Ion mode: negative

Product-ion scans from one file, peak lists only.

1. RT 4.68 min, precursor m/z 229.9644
80.9167 100
185.9747 6
229.9646 41

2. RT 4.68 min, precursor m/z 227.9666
227.9668 100

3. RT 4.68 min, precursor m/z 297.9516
80.9166 43
229.9645 100
297.9514 6

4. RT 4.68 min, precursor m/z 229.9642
80.9167 100
185.9745 6
229.9644 43

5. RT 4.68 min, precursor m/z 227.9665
78.9186 100
227.9666 41

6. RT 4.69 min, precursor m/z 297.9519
80.9167 42
229.9648 100
297.9517 6

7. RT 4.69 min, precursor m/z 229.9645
80.9168 100
185.9747 6
229.9646 37

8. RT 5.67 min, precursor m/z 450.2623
253.2171 100
450.2624 62

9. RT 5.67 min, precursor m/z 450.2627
450.2628 100

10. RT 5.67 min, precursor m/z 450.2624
253.2171 100
450.2623 62

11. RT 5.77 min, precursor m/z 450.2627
253.2175 89
450.2626 100

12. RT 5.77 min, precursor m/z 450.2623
253.2172 83
450.2625 100

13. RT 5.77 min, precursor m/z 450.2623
450.2624 100

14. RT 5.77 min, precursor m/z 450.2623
253.2173 78
450.2625 100

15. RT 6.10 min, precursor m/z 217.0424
217.0425 100

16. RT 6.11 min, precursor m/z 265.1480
265.1481 100

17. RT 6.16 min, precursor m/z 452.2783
255.2332 82
452.2786 100

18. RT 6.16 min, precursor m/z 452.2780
452.2780 100

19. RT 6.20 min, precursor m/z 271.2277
271.2277 100

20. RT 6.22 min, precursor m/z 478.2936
478.2936 100

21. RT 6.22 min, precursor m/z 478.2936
281.2485 100
478.2935 76

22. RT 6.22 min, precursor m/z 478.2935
281.2485 100
478.2936 76

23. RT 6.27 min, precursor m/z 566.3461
566.3463 100

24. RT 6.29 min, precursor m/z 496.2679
496.2680 100

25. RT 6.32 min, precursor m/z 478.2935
478.2936 100

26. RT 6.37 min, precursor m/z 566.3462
566.3463 100

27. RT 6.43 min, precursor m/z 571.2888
571.2887 100

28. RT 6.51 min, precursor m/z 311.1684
174.9560 6
183.0117 2
311.1687 100

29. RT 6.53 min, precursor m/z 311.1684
311.1685 100

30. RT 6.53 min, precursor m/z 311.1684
174.9560 9
311.1689 100

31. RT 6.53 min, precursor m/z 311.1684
174.9560 13
311.1688 100

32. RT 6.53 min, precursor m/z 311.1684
174.9561 9
183.0118 2
311.1688 100

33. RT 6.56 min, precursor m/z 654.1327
654.1326 100

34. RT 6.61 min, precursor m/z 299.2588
99.9257 4
102.9567 6
112.9855 100
115.9206 33
116.9284 40
117.9285 4
119.9468 4
129.9756 18
144.9233 6
146.9658 78
174.9560 35
180.9730 7
182.9885 4
191.9462 7
197.9631 4
242.9433 7
248.9603 10
299.2589 8

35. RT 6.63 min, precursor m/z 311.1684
174.9559 22
311.1685 100

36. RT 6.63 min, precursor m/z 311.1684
174.9560 7
311.1687 100

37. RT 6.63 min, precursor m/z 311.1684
174.9559 29
311.1685 100

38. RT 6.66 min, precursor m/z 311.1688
174.9563 9
183.0118 2
311.1691 100

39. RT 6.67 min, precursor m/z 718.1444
281.2484 32
282.2517 32
718.1444 100

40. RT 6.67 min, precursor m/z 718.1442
255.2326 16
281.2484 41
282.2518 41
718.1443 100

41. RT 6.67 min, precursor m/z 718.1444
255.2328 11
281.2485 27
282.2519 28
718.1449 100

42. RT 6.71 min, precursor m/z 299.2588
281.2487 1
299.2591 100

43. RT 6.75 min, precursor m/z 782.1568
782.1572 100
782.4947 49

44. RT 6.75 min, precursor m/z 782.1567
782.1573 100
782.4943 53

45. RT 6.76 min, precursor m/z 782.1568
152.9958 6
782.1576 100

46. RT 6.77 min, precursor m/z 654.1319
61.9879 100
654.1324 4

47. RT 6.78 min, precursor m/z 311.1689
309.1744 7
311.1689 100

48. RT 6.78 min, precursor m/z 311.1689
174.9562 14
311.1689 100

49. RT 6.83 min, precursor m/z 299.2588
299.2589 100

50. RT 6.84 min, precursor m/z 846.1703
299.2592 100
300.2626 19
846.1703 32

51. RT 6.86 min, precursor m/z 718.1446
255.2329 12
256.2364 11
281.2487 32
282.2522 32
718.1451 100

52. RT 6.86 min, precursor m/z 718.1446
255.2331 21
281.2484 54
282.2519 58
718.1448 100

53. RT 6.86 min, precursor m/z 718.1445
255.2332 12
256.2362 10
281.2485 34
282.2519 34
718.1452 100

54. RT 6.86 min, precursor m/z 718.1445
255.2330 22
281.2483 58
282.2519 57
718.1442 100

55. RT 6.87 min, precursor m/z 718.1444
255.2327 13
256.2360 10
281.2483 33
282.2517 32
718.1445 100

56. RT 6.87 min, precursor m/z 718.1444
255.2328 20
281.2482 55
282.2518 58
718.1445 100

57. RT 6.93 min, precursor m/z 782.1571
152.9957 9
255.2330 8
782.1578 100

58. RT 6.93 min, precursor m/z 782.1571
255.2330 8
782.1574 100

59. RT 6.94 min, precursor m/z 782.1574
152.9956 8
255.2329 10
782.1580 100

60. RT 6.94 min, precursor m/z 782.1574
782.1575 100
782.4948 58

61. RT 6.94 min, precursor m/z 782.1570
152.9956 7
255.2330 6
782.1573 100

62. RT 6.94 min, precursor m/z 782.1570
255.2329 9
782.1577 100

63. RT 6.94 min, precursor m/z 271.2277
99.9257 10
100.9335 6
102.9567 6
112.9855 100
113.9261 4
115.9206 88
116.9284 86
117.9285 10
129.9756 17
134.8945 5
144.9233 16
146.9658 72
174.9560 23
180.9729 7
182.9885 4
242.9433 5
248.9603 10
271.2277 12

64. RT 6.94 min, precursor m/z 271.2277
59.0133 70
271.2278 100

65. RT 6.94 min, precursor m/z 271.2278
59.0134 68
271.2280 100

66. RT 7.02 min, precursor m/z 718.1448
255.2330 17
256.2362 14
281.2486 42
282.2520 43
283.2549 12
718.1452 100

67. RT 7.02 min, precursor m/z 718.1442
255.2330 16
256.2361 14
281.2484 41
282.2520 42
718.1447 100

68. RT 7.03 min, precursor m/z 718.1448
255.2328 17
256.2364 14
281.2484 48
282.2520 47
718.1451 100

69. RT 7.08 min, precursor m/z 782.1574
152.9959 8
255.2326 8
782.1575 100

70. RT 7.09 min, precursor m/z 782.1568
61.9880 100
782.1574 9

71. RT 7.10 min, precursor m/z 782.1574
152.9958 7
255.2331 7
782.1578 100

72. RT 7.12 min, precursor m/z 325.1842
325.1842 100

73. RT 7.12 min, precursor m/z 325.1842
183.0121 5
304.9837 1
325.1846 100

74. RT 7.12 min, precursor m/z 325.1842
183.0120 4
304.9833 2
325.1845 100
